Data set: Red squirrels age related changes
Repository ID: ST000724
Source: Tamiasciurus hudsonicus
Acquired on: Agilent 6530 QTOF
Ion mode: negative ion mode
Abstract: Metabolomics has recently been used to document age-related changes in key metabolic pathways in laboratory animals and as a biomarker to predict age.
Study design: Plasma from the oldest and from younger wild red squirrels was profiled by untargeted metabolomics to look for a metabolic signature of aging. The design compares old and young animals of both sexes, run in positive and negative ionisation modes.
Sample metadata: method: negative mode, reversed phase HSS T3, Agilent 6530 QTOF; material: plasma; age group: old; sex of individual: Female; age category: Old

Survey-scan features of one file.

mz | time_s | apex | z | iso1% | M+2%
460.284 | 1332 | 1.8e3 | - | - | -
608.319 | 1332 | 1.0e4 | 1 | 29 | -
333.220 | 1332 | 9.9e3 | 1 | 21 | -
351.253 | 1332 | 3.5e3 | - | - | -
712.405 | 1332 | 3.1e3 | 1 | 40 | -
676.312 | 1332 | 1.9e3 | - | - | -
624.290 | 1332 | 1.6e3 | - | - | -
349.238 | 1333 | 7.4e3 | 1 | 19 | -
546.321 | 1333 | 5.6e3 | 1 | 31 | -
366.261 | 1333 | 1.8e3 | - | - | -
570.317 | 1333 | 1.7e3 | - | - | -
622.294 | 1333 | 3.1e3 | - | - | -
305.248 | 1333 | 2.3e3 | - | - | -
357.220 | 1333 | 2.0e3 | - | - | -
888.543 | 1333 | 1.8e3 | - | - | -
662.367 | 1333 | 1.7e3 | - | - | -
868.571 | 1333 | 1.5e3 | 1 | 51 | -
710.394 | 1333 | 1.4e3 | - | - | -
257.212 | 1334 | 8.5e3 | - | - | -
213.187 | 1334 | 3.6e3 | - | - | -
595.380 | 1334 | 2.7e3 | - | - | -
383.267 | 1334 | 2.7e3 | - | - | -
323.252 | 1334 | 2.7e3 | - | - | -
700.317 | 1334 | 2.6e3 | - | - | -
762.420 | 1334 | 2.3e3 | 1 | 56 | -
375.254 | 1334 | 2.1e3 | - | - | -
427.190 | 1334 | 1.8e3 | - | - | -
623.305 | 1334 | 1.5e3 | - | - | -
710.386 | 1334 | 1.5e3 | - | - | -
387.232 | 1334 | 3.9e3 | - | - | -
389.229 | 1334 | 2.5e3 | - | - | -
319.160 | 1334 | 2.3e3 | - | - | -
317.213 | 1334 | 2.3e3 | - | - | -
163.897 | 1334 | 2.3e3 | - | - | -
129.936 | 1334 | 2.0e3 | - | - | -
117.928 | 1334 | 1.5e3 | - | - | -
389.161 | 1335 | 4.8e3 | 1 | 21 | -
658.335 | 1335 | 3.8e3 | 1 | 43 | -
593.280 | 1335 | 2.8e3 | - | - | -
866.521 | 1335 | 2.5e3 | 1 | 51 | -
173.927 | 1335 | 2.2e3 | - | - | -
700.392 | 1335 | 2.1e3 | 1 | 50 | 48
119.908 | 1335 | 1.7e3 | - | - | -
580.317 | 1335 | 1.0e4 | 1 | 38 | 41
144.923 | 1335 | 8.2e3 | - | - | -
681.385 | 1335 | 7.8e3 | 1 | 41 | -
680.379 | 1335 | 5.0e3 | - | - | -
381.260 | 1335 | 4.4e3 | 1 | 26 | -
882.584 | 1335 | 3.1e3 | 1 | 68 | -
620.324 | 1335 | 2.9e3 | 1 | 38 | -
863.556 | 1335 | 2.9e3 | - | - | -
279.165 | 1335 | 2.9e3 | - | - | -
134.893 | 1335 | 2.4e3 | - | - | -
650.364 | 1335 | 2.2e3 | - | - | -
828.504 | 1335 | 1.8e3 | 1 | 49 | -
136.891 | 1335 | 1.4e3 | - | - | -
319.263 | 1336 | 9.9e3 | 1 | 25 | -
399.234 | 1336 | 5.1e3 | - | - | -
385.236 | 1336 | 5.0e3 | - | - | -
684.369 | 1336 | 3.6e3 | - | - | -
285.208 | 1336 | 3.0e3 | - | - | -
551.359 | 1336 | 2.9e3 | - | - | -
174.955 | 1336 | 2.5e3 | - | - | -
851.479 | 1336 | 2.0e3 | - | - | -
465.302 | 1336 | 1.9e3 | - | - | -
668.373 | 1336 | 1.8e3 | - | - | -
750.416 | 1336 | 1.7e3 | 1 | 38 | -
463.299 | 1336 | 1.7e3 | - | - | -
128.950 | 1336 | 1.6e3 | - | - | -
594.340 | 1336 | 6.4e3 | - | - | -
464.281 | 1336 | 5.2e3 | - | - | -
411.293 | 1336 | 2.2e3 | - | - | -
595.359 | 1336 | 2.1e3 | - | - | -
312.175 | 1336 | 1.7e3 | - | - | -
738.416 | 1336 | 1.7e3 | - | - | -
722.396 | 1336 | 1.6e3 | - | - | -
397.169 | 1336 | 1.5e3 | - | - | -
858.585 | 1337 | 9.4e3 | 1 | 50 | 22
577.375 | 1337 | 8.6e3 | - | - | -
376.155 | 1337 | 5.5e3 | - | - | -
598.293 | 1337 | 4.3e3 | - | - | -
503.300 | 1337 | 3.9e3 | - | - | -
676.307 | 1337 | 3.6e3 | - | - | -
461.325 | 1337 | 2.8e3 | 1 | 30 | -
426.172 | 1337 | 2.2e3 | - | - | -
629.516 | 1337 | 2.0e3 | 1 | 58 | -
604.317 | 1337 | 1.6e3 | - | - | -
664.383 | 1337 | 1.4e3 | - | - | -
626.277 | 1337 | 7.4e3 | 1 | 42 | -
792.573 | 1337 | 4.9e3 | 1 | 51 | -
409.277 | 1337 | 3.8e3 | 1 | 35 | -
487.295 | 1337 | 3.6e3 | 1 | 31 | -
643.530 | 1337 | 1.5e3 | 1 | 54 | -
255.230 | 1338 | 1.8e3 | - | - | -
661.433 | 1339 | 9.0e3 | 1 | 43 | -
397.262 | 1339 | 4.0e3 | 1 | 24 | -
433.296 | 1339 | 3.1e3 | 1 | 26 | -
702.345 | 1339 | 3.1e3 | - | - | -
704.347 | 1339 | 1.5e3 | - | - | -
327.254 | 1340 | 6.8e3 | 1 | 24 | -
389.267 | 1340 | 4.1e3 | - | - | -
345.212 | 1340 | 2.6e3 | - | - | -
683.358 | 1340 | 2.0e3 | - | - | -
820.551 | 1340 | 7.2e3 | 1 | 53 | -
295.227 | 1340 | 5.9e3 | 1 | 24 | -
973.625 | 1340 | 5.0e3 | - | - | -
501.322 | 1340 | 4.6e3 | - | - | -
413.272 | 1340 | 3.1e3 | 1 | 45 | -
682.343 | 1340 | 2.7e3 | - | - | -
822.569 | 1340 | 1.7e3 | - | - | -
472.156 | 1340 | 1.6e3 | 1 | 41 | -
770.531 | 1340 | 1.6e3 | 1 | 64 | -
656.378 | 1341 | 3.8e3 | 1 | 38 | -
931.541 | 1341 | 3.2e3 | 1 | 53 | 47
520.269 | 1341 | 1.6e3 | - | - | -
997.627 | 1341 | 5.9e3 | 1 | 69 | -
907.540 | 1341 | 2.5e3 | 1 | 63 | 60
634.342 | 1341 | 2.3e3 | - | - | -
726.372 | 1341 | 2.2e3 | 1 | 60 | -
428.130 | 1341 | 1.8e3 | - | - | -
912.536 | 1341 | 1.5e3 | 1 | 54 | -
676.303 | 1342 | 4.2e3 | 1 | 53 | -
423.311 | 1342 | 3.8e3 | 1 | 34 | -
866.523 | 1342 | 3.5e3 | 1 | 40 | -
313.273 | 1342 | 3.4e3 | - | - | -
365.266 | 1342 | 2.7e3 | 1 | 30 | -
662.277 | 1342 | 2.4e3 | 1 | 46 | -
353.201 | 1342 | 1.7e3 | - | - | -
399.131 | 1342 | 1.6e3 | - | - | -
638.367 | 1342 | 9.2e3 | 1 | 34 | -
660.363 | 1342 | 5.8e3 | - | - | -
319.185 | 1342 | 5.5e3 | - | - | -
460.286 | 1342 | 2.9e3 | - | - | -
323.256 | 1342 | 2.8e3 | - | - | -
598.288 | 1342 | 2.6e3 | - | - | -
648.319 | 1342 | 2.4e3 | - | - | -
597.486 | 1342 | 2.1e3 | - | - | -
583.473 | 1342 | 2.0e3 | 1 | 40 | -
720.407 | 1343 | 7.7e3 | 1 | 38 | -
578.346 | 1343 | 6.9e3 | 1 | 39 | -
367.238 | 1343 | 5.4e3 | - | - | -
525.324 | 1343 | 5.3e3 | - | - | -
325.273 | 1343 | 5.1e3 | 1 | 25 | -
380.132 | 1343 | 2.6e3 | - | - | -
662.360 | 1343 | 2.4e3 | - | - | -
738.399 | 1343 | 2.1e3 | - | - | -
447.309 | 1343 | 2.0e3 | 1 | 30 | -
740.433 | 1343 | 1.6e3 | - | - | -
864.548 | 1343 | 1.6e3 | - | - | -
435.307 | 1343 | 1.6e3 | - | - | -
144.923 | 1343 | 5.9e3 | - | - | -
604.318 | 1343 | 5.7e3 | 1 | 37 | -
505.348 | 1343 | 5.0e3 | - | - | -
762.422 | 1343 | 3.7e3 | 1 | 54 | -
712.401 | 1343 | 3.6e3 | - | - | -
409.305 | 1343 | 2.9e3 | - | - | -
463.310 | 1343 | 2.4e3 | 1 | 32 | -
389.158 | 1343 | 2.0e3 | - | - | -
565.336 | 1343 | 1.9e3 | - | - | -
620.356 | 1343 | 1.9e3 | - | - | -
710.380 | 1343 | 1.9e3 | - | - | -
407.285 | 1343 | 1.8e3 | - | - | -
163.896 | 1343 | 1.5e3 | - | - | -
713.413 | 1343 | 1.5e3 | - | - | -
461.310 | 1343 | 1.5e3 | - | - | -
550.352 | 1344 | 5.7e3 | - | - | -
241.217 | 1344 | 2.7e3 | - | - | -
706.395 | 1344 | 2.4e3 | 1 | 53 | -
173.926 | 1344 | 2.3e3 | - | - | -
727.424 | 1344 | 2.2e3 | - | - | -
174.955 | 1344 | 1.9e3 | - | - | -
584.346 | 1344 | 1.7e3 | - | - | -
716.399 | 1344 | 1.6e3 | - | - | -
341.269 | 1344 | 1.5e3 | - | - | -
544.321 | 1344 | 2.9e3 | - | - | -
129.936 | 1344 | 2.2e3 | - | - | -
451.315 | 1344 | 2.0e3 | - | - | -
690.398 | 1344 | 1.9e3 | 1 | 51 | -
842.519 | 1345 | 3.6e3 | 1 | 47 | -
343.229 | 1345 | 2.3e3 | - | - | -
636.354 | 1345 | 2.0e3 | - | - | -
173.928 | 1345 | 1.7e3 | - | - | -
826.523 | 1345 | 1.6e3 | 1 | 61 | -
652.296 | 1345 | 7.1e3 | 1 | 44 | -
638.280 | 1345 | 4.3e3 | 1 | 48 | -
465.313 | 1345 | 3.9e3 | - | - | -
491.354 | 1345 | 1.7e3 | - | - | -
528.305 | 1346 | 3.0e3 | - | - | -
714.504 | 1346 | 2.6e3 | - | - | -
511.344 | 1346 | 1.6e3 | - | - | -
400.274 | 1346 | 7.8e3 | - | - | -
489.357 | 1346 | 7.7e3 | - | - | -
984.654 | 1346 | 1.9e3 | - | - | -
400.214 | 1347 | 8.9e3 | 1 | 28 | -
481.311 | 1347 | 3.3e3 | - | - | -
906.582 | 1347 | 2.7e3 | 1 | 62 | -
390.257 | 1347 | 2.3e3 | - | - | -
281.249 | 1347 | 2.2e3 | - | - | -
421.208 | 1347 | 1.5e3 | - | - | -
546.286 | 1347 | 8.0e3 | - | - | -
957.597 | 1347 | 3.5e3 | 1 | 60 | -
368.129 | 1347 | 2.0e3 | - | - | -
578.222 | 1347 | 1.8e3 | - | - | -
760.548 | 1347 | 1.6e3 | - | - | -
492.316 | 1347 | 1.6e3 | - | - | -
547.299 | 1348 | 2.4e3 | - | - | -
987.639 | 1348 | 2.4e3 | 1 | 65 | -
832.509 | 1348 | 1.9e3 | 1 | 50 | -
571.475 | 1348 | 1.5e3 | - | - | -
297.243 | 1348 | 8.9e3 | 1 | 19 | -
624.313 | 1348 | 3.8e3 | 1 | 43 | 45
354.151 | 1348 | 2.2e3 | - | - | -
303.232 | 1348 | 1.7e3 | - | - | -
435.313 | 1348 | 1.6e3 | - | - | -
437.321 | 1348 | 1.5e3 | - | - | -
339.216 | 1349 | 5.9e3 | - | - | -
664.384 | 1349 | 5.4e3 | 1 | 40 | -
504.309 | 1349 | 3.7e3 | - | - | -
379.274 | 1349 | 3.6e3 | - | - | -
608.352 | 1349 | 3.5e3 | 1 | 44 | -
792.572 | 1349 | 2.8e3 | - | - | -
686.383 | 1349 | 2.5e3 | - | - | -
457.286 | 1349 | 2.3e3 | - | - | -
319.160 | 1349 | 1.9e3 | - | - | -
764.424 | 1349 | 1.8e3 | - | - | -
467.316 | 1349 | 1.8e3 | - | - | -
667.407 | 1349 | 1.8e3 | - | - | -
641.367 | 1349 | 1.5e3 | - | - | -
656.380 | 1349 | 1.5e3 | - | - | -
666.395 | 1349 | 4.3e3 | - | - | -
548.334 | 1349 | 2.5e3 | 1 | 48 | -
788.440 | 1349 | 2.3e3 | 1 | 59 | -
884.510 | 1349 | 2.1e3 | - | - | -
505.327 | 1349 | 1.7e3 | - | - | -
852.485 | 1349 | 1.6e3 | - | - | -
751.456 | 1349 | 1.5e3 | - | - | -
762.437 | 1349 | 1.5e3 | - | - | -
431.313 | 1349 | 1.5e3 | - | - | -
327.127 | 1350 | 8.7e3 | - | - | -
273.208 | 1350 | 8.6e3 | - | - | -
538.334 | 1350 | 7.9e3 | 1 | 55 | -
573.493 | 1350 | 7.4e3 | 1 | 36 | -
582.356 | 1350 | 6.2e3 | 1 | 46 | -
748.549 | 1350 | 5.5e3 | 1 | 47 | -
356.131 | 1350 | 5.2e3 | - | - | -
752.435 | 1350 | 4.1e3 | 1 | 44 | -
346.102 | 1350 | 3.7e3 | - | - | -
400.156 | 1350 | 3.6e3 | - | - | -
375.135 | 1350 | 3.5e3 | - | - | -
285.162 | 1350 | 3.1e3 | - | - | -
650.391 | 1350 | 3.0e3 | 1 | 57 | -
363.177 | 1350 | 2.8e3 | - | - | -
328.136 | 1350 | 2.5e3 | - | - | -
433.118 | 1350 | 2.4e3 | - | - | -
596.341 | 1350 | 2.3e3 | - | - | -
514.308 | 1350 | 2.0e3 | - | - | -
414.136 | 1350 | 1.9e3 | - | - | -
342.149 | 1350 | 1.8e3 | - | - | -
796.467 | 1350 | 1.7e3 | 1 | 58 | 61
764.549 | 1350 | 1.6e3 | - | - | -
932.532 | 1350 | 1.6e3 | - | - | -
382.262 | 1350 | 1.5e3 | - | - | -
344.279 | 1350 | 1.5e3 | - | - | -
477.391 | 1350 | 7.8e3 | - | - | -
559.476 | 1350 | 6.6e3 | 1 | 47 | 18
680.382 | 1350 | 3.2e3 | 1 | 42 | -
606.337 | 1350 | 2.2e3 | - | - | -
872.516 | 1350 | 2.0e3 | - | - | -
866.506 | 1350 | 1.7e3 | - | - | -
864.523 | 1350 | 1.7e3 | - | - | -
489.316 | 1350 | 1.6e3 | - | - | -
678.394 | 1350 | 1.6e3 | - | - | -
742.419 | 1350 | 1.5e3 | - | - | -
736.549 | 1351 | 7.9e3 | - | - | -
528.311 | 1351 | 4.3e3 | 1 | 42 | -
710.423 | 1351 | 4.0e3 | 1 | 63 | 30
676.392 | 1351 | 2.8e3 | - | - | -
750.446 | 1351 | 2.5e3 | - | - | -
594.279 | 1351 | 2.2e3 | - | - | -
494.326 | 1351 | 4.2e3 | - | - | -
612.310 | 1351 | 3.5e3 | - | - | -
626.284 | 1351 | 3.0e3 | 1 | 44 | -
439.338 | 1351 | 2.7e3 | - | - | -
436.192 | 1351 | 2.1e3 | - | - | -
818.461 | 1351 | 1.6e3 | - | - | -
415.285 | 1352 | 5.4e3 | 1 | 30 | -
363.256 | 1352 | 3.9e3 | - | - | -
975.639 | 1352 | 3.1e3 | - | - | -
668.385 | 1352 | 2.5e3 | - | - | -
633.488 | 1352 | 2.3e3 | 1 | 46 | -
391.467 | 1352 | 1.5e3 | - | - | -
403.308 | 1352 | 7.2e3 | 1 | 32 | -
413.338 | 1352 | 5.9e3 | - | - | -
922.532 | 1352 | 3.2e3 | - | - | -
395.279 | 1352 | 2.5e3 | - | - | -
417.298 | 1352 | 1.6e3 | - | - | -
712.437 | 1353 | 3.0e3 | - | - | -
283.192 | 1353 | 2.4e3 | - | - | -
406.148 | 1353 | 2.3e3 | - | - | -
691.399 | 1353 | 2.2e3 | - | - | -
904.523 | 1353 | 2.2e3 | 1 | 45 | -
632.495 | 1353 | 1.8e3 | - | - | -
724.424 | 1353 | 1.7e3 | - | - | -
450.325 | 1353 | 1.7e3 | - | - | -
179.056 | 1353 | 1.7e3 | - | - | -
778.461 | 1353 | 1.7e3 | 1 | 54 | -
812.459 | 1353 | 1.6e3 | - | - | -
681.400 | 1353 | 1.6e3 | - | - | -
792.444 | 1353 | 1.5e3 | - | - | -
786.565 | 1353 | 8.1e3 | 1 | 52 | -
660.360 | 1353 | 7.9e3 | 1 | 39 | -
645.555 | 1353 | 3.5e3 | 1 | 51 | -
888.542 | 1353 | 3.0e3 | - | - | -
425.149 | 1353 | 3.0e3 | - | - | -
516.322 | 1353 | 2.3e3 | - | - | -
601.420 | 1353 | 2.3e3 | - | - | -
694.398 | 1353 | 2.1e3 | - | - | -
532.340 | 1353 | 1.9e3 | - | - | -
595.359 | 1353 | 1.9e3 | - | - | -
858.504 | 1353 | 1.9e3 | - | - | -
756.434 | 1353 | 1.7e3 | - | - | -
776.441 | 1353 | 1.7e3 | - | - | -
764.446 | 1353 | 1.6e3 | - | - | -
834.484 | 1353 | 1.6e3 | - | - | -
684.400 | 1354 | 4.3e3 | - | - | -
758.566 | 1354 | 3.7e3 | - | - | -
437.324 | 1354 | 2.9e3 | - | - | -
664.405 | 1354 | 2.8e3 | - | - | -
459.310 | 1354 | 2.4e3 | - | - | -
407.173 | 1354 | 2.2e3 | - | - | -
746.427 | 1354 | 2.0e3 | - | - | -
770.443 | 1354 | 1.9e3 | - | - | -
760.436 | 1354 | 1.6e3 | - | - | -
740.437 | 1354 | 5.3e3 | 1 | 46 | -
403.162 | 1354 | 2.9e3 | - | - | -
730.414 | 1354 | 2.5e3 | - | - | -
325.272 | 1354 | 2.5e3 | - | - | -
957.582 | 1354 | 2.4e3 | - | - | -
816.460 | 1354 | 2.2e3 | - | - | -
649.351 | 1354 | 1.8e3 | - | - | -
128.949 | 1354 | 1.8e3 | - | - | -
373.205 | 1354 | 1.8e3 | - | - | -
367.245 | 1355 | 9.4e3 | 1 | 26 | -
877.628 | 1355 | 9.4e3 | 1 | 64 | -
413.193 | 1355 | 7.6e3 | 1 | 27 | -
381.261 | 1355 | 7.1e3 | - | - | -
871.612 | 1355 | 5.5e3 | - | - | -
265.217 | 1355 | 5.2e3 | 1 | 18 | -
449.325 | 1355 | 4.0e3 | - | - | -
464.152 | 1355 | 4.0e3 | 1 | 36 | -
972.653 | 1355 | 3.9e3 | 1 | 67 | -
457.283 | 1355 | 3.6e3 | 1 | 39 | -
939.606 | 1355 | 3.5e3 | 1 | 78 | -
134.893 | 1355 | 3.5e3 | - | - | -
383.258 | 1355 | 3.3e3 | - | - | -
465.324 | 1355 | 3.2e3 | - | - | -
353.201 | 1355 | 2.9e3 | - | - | -
713.412 | 1355 | 2.7e3 | - | - | -
945.621 | 1355 | 2.5e3 | - | - | -
652.382 | 1355 | 2.5e3 | - | - | -
707.402 | 1355 | 2.5e3 | - | - | -
439.323 | 1355 | 2.4e3 | - | - | -
798.557 | 1355 | 2.2e3 | - | - | -
714.408 | 1355 | 2.2e3 | - | - | -
812.571 | 1355 | 2.0e3 | - | - | -
134.864 | 1355 | 1.9e3 | - | - | -
382.269 | 1355 | 1.9e3 | - | - | -
744.420 | 1355 | 1.9e3 | - | - | -
275.168 | 1355 | 1.9e3 | - | - | -
804.479 | 1355 | 1.9e3 | 1 | 61 | -
686.388 | 1355 | 1.7e3 | - | - | -
487.317 | 1355 | 1.7e3 | - | - | -
450.172 | 1355 | 8.9e3 | 1 | 38 | 14
914.605 | 1355 | 6.0e3 | 1 | 78 | -
425.326 | 1355 | 4.2e3 | - | - | -
696.376 | 1355 | 4.2e3 | - | - | -
473.223 | 1355 | 3.4e3 | - | - | -
986.653 | 1355 | 2.2e3 | 1 | 69 | 62
392.167 | 1355 | 1.9e3 | - | - | -
375.151 | 1355 | 1.7e3 | - | - | -
709.410 | 1355 | 1.5e3 | - | - | -
297.244 | 1356 | 6.3e3 | - | - | -
702.404 | 1356 | 2.4e3 | 1 | 59 | 94
928.583 | 1356 | 2.1e3 | - | - | -
491.358 | 1356 | 1.5e3 | - | - | -
462.300 | 1356 | 9.4e3 | 1 | 34 | -
868.571 | 1356 | 8.8e3 | 1 | 59 | -
860.506 | 1356 | 2.0e3 | - | - | -
451.341 | 1357 | 8.9e3 | 1 | 35 | -
626.327 | 1357 | 3.0e3 | - | - | -
370.295 | 1357 | 2.0e3 | - | - | -
691.409 | 1357 | 1.9e3 | - | - | -
715.492 | 1357 | 1.7e3 | - | - | -
509.347 | 1357 | 1.6e3 | - | - | -
658.388 | 1357 | 8.1e3 | - | - | -
776.580 | 1357 | 7.6e3 | 1 | 53 | -
865.585 | 1357 | 7.4e3 | - | - | -
867.585 | 1357 | 5.2e3 | - | - | -
633.376 | 1357 | 3.9e3 | - | - | -
876.554 | 1357 | 3.7e3 | - | - | -
